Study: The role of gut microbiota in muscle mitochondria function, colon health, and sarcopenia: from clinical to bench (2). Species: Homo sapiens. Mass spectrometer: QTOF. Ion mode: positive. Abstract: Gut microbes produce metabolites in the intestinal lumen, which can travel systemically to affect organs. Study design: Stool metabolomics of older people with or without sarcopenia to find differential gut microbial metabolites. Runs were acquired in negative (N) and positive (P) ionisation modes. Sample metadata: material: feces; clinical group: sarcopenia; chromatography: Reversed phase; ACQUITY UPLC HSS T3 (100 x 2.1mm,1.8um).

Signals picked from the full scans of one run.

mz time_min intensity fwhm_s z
118.086 1.12 1.6e3 6 -
210.113 1.12 1.3e3 5 -
241.155 1.12 1.2e3 8 -
332.181 1.12 1.2e3 2 -
262.130 1.12 1.0e3 2 -
243.134 1.12 9.2e2 3 -
56.050 1.12 9.2e2 2 -
162.112 1.12 7.3e2 8 -
144.102 1.12 6.8e2 6 -
254.103 1.12 6.8e2 4 -
220.097 1.12 6.6e2 5 -
198.113 1.12 6.3e2 4 -
244.128 1.12 5.5e2 2 -
252.123 1.12 5.2e2 17 -
266.186 1.12 5.1e2 7 -
120.080 1.12 5.0e2 9 -
271.165 1.12 4.7e2 5 -
316.147 1.12 3.2e2 2 -
270.096 1.12 2.5e2 2 -
91.055 1.13 1.3e3 3 -
119.050 1.13 1.3e3 3 -
226.108 1.13 1.2e3 4 -
246.183 1.13 1.2e3 4 -
282.120 1.13 1.1e3 3 -
102.055 1.13 1.1e3 3 -
260.160 1.13 9.7e2 3 -
217.118 1.13 9.3e2 3 -
187.108 1.13 8.3e2 3 -
168.065 1.13 8.1e2 4 -
170.081 1.13 8.0e2 3 -
188.128 1.13 7.6e2 5 -
201.124 1.13 7.2e2 4 -
238.109 1.13 7.0e2 3 -
228.097 1.13 6.4e2 2 -
242.104 1.13 6.3e2 3 -
224.092 1.13 5.9e2 12 -
256.120 1.13 5.5e2 3 -
225.124 1.13 5.2e2 4 -
240.124 1.13 4.9e2 3 -
194.081 1.13 4.9e2 2 -
273.145 1.13 4.6e2 4 -
227.105 1.13 4.3e2 3 -
197.128 1.13 4.2e2 6 -
344.183 1.13 4.0e2 2 -
198.077 1.13 3.6e2 3 -
306.165 1.13 3.5e2 3 -
164.074 1.13 3.5e2 2 -
78.035 1.13 3.3e2 2 -
215.139 1.14 1.6e3 4 -
269.160 1.14 1.5e3 5 -
258.096 1.14 1.4e3 3 -
289.140 1.14 1.2e3 3 -
147.044 1.14 8.5e2 3 -
159.028 1.14 8.5e2 2 -
200.103 1.14 7.7e2 4 -
95.049 1.14 7.1e2 3 -
199.108 1.14 6.3e2 5 -
255.134 1.14 6.1e2 4 -
213.124 1.14 6.0e2 7 -
333.167 1.14 5.7e2 4 -
285.145 1.14 5.4e2 2 -
144.065 1.14 5.1e2 2 -
126.066 1.14 5.0e2 3 -
241.119 1.14 4.9e2 4 -
115.076 1.14 4.7e2 2 -
214.109 1.14 4.3e2 2 -
253.155 1.14 4.1e2 8 -
379.165 1.14 4.1e2 2 -
98.060 1.14 3.9e2 2 -
114.092 1.14 3.6e2 10 -
326.077 1.14 3.4e2 2 -
290.137 1.14 3.4e2 2 -
264.101 1.14 3.1e2 3 -
186.076 1.14 9.4e2 2 -
274.069 1.14 7.9e2 2 -
308.084 1.14 6.6e2 7 -
162.058 1.14 6.3e2 2 -
286.175 1.14 5.4e2 6 -
248.062 1.14 5.1e2 7 -
375.188 1.14 5.1e2 2 -
311.122 1.14 5.0e2 2 -
275.124 1.14 4.9e2 2 -
184.097 1.14 4.9e2 5 -
375.223 1.14 4.4e2 3 -
330.155 1.14 4.2e2 2 -
240.089 1.14 4.2e2 8 -
223.110 1.14 3.6e2 3 -
207.114 1.14 3.1e2 4 -
199.144 1.15 1.1e3 4 -
186.124 1.15 1.0e3 5 -
84.045 1.15 9.4e2 5 -
130.050 1.15 6.0e2 4 -
172.977 1.15 5.5e2 2 -
113.034 1.15 5.1e2 2 -
215.102 1.15 5.1e2 6 -
148.061 1.15 4.6e2 5 -
166.123 1.16 1.5e3 5 -
315.177 1.16 1.5e3 4 -
163.076 1.16 1.2e3 3 -
237.087 1.16 1.0e3 2 -
203.175 1.16 8.3e2 5 -
232.003 1.16 4.6e2 2 -
200.128 1.16 4.5e2 4 -
207.079 1.16 3.9e2 3 -
183.112 1.16 3.5e2 7 -
172.134 1.16 3.2e2 3 -
299.160 1.16 3.1e2 5 -
278.118 1.16 2.8e2 2 -
77.039 1.17 9.5e2 4 -
199.028 1.17 8.4e2 5 -
352.026 1.17 6.5e2 3 -
277.041 1.17 6.0e2 4 -
276.153 1.17 5.1e2 9 -
240.055 1.17 4.2e2 5 -
374.065 1.18 1.5e3 3 -
181.017 1.18 1.1e3 5 -
162.044 1.18 9.8e2 2 -
243.072 1.18 8.0e2 6 -
161.081 1.18 7.7e2 4 -
343.124 1.18 6.3e2 3 -
81.070 1.18 6.1e2 4 -
237.123 1.18 4.5e2 13 -
67.054 1.18 4.0e2 2 -
419.122 1.18 3.9e2 2 -
359.101 1.19 1.4e3 3 -
505.159 1.19 5.7e2 2 -
534.137 1.19 5.1e2 2 -
444.281 1.19 7.3e2 5 -
490.194 1.19 5.4e2 2 -
226.112 1.19 5.0e2 4 -
408.137 1.19 4.0e2 5 -
123.100 1.20 1.6e3 8 -
447.202 1.20 5.4e2 2 -
432.237 1.20 5.0e2 2 -
476.180 1.20 5.0e2 2 -
408.135 1.20 4.5e2 3 -
405.108 1.20 4.3e2 4 -
312.111 1.20 3.4e2 2 -
379.157 1.20 3.3e2 2 -
107.073 1.21 1.4e3 8 -
301.143 1.21 1.3e3 3 -
246.043 1.21 7.3e2 4 -
214.093 1.21 6.1e2 7 -
230.114 1.21 4.5e2 3 -
92.049 1.21 3.5e2 4 -
209.128 1.22 1.2e3 7 -
181.132 1.22 1.2e3 8 -
305.055 1.22 9.2e2 6 -
233.044 1.22 4.5e2 4 -
163.123 1.22 4.2e2 9 -
176.065 1.22 3.4e2 2 -
233.113 1.23 1.0e3 4 -
292.101 1.23 8.6e2 4 -
321.079 1.23 7.5e2 3 -
288.075 1.23 3.5e2 4 -
221.092 1.24 8.2e2 4 -
346.196 1.24 5.3e2 6 -
261.144 1.24 9.8e2 9 -
235.992 1.24 5.9e2 4 -
317.054 1.24 4.9e2 3 -
283.058 1.24 3.7e2 2 -
156.980 1.25 1.6e3 4 -
174.124 1.25 6.8e2 5 -
110.975 1.25 5.2e2 3 -
231.966 1.25 4.9e2 3 -
279.032 1.25 4.1e2 2 -
204.139 1.25 3.8e2 2 -
198.007 1.25 3.7e2 2 -
124.051 1.25 2.8e2 2 -
210.133 1.25 2.5e2 4 -
234.112 1.26 8.1e2 6 -
178.088 1.26 6.3e2 7 -
234.994 1.26 6.2e2 4 -
202.144 1.26 4.7e2 10 -
318.164 1.26 4.6e2 4 -
87.044 1.26 4.1e2 18 -
134.097 1.26 3.5e2 4 -
279.101 1.27 3.9e2 4 -
58.988 1.28 7.0e2 15 -
247.049 1.28 6.0e2 2 -
269.113 1.28 5.6e2 6 -
382.149 1.28 5.5e2 6 -
251.074 1.28 5.3e2 2 -
264.144 1.28 4.9e2 7 -
73.066 1.28 4.5e2 2 -
292.141 1.28 3.3e2 5 -
303.165 1.28 2.9e2 4 -
270.133 1.28 2.7e2 3 -
51.477 1.28 2.6e2 3 -
173.066 1.28 8.8e2 3 -
255.003 1.28 8.7e2 12 -
201.102 1.28 7.6e2 8 -
274.107 1.28 7.5e2 7 -
204.008 1.28 5.2e2 3 -
178.986 1.28 4.6e2 14 -
192.017 1.28 3.8e2 2 -
82.015 1.28 3.7e2 8 -
110.035 1.28 3.3e2 4 -
159.030 1.28 3.2e2 2 -
240.087 1.28 2.8e2 2 -
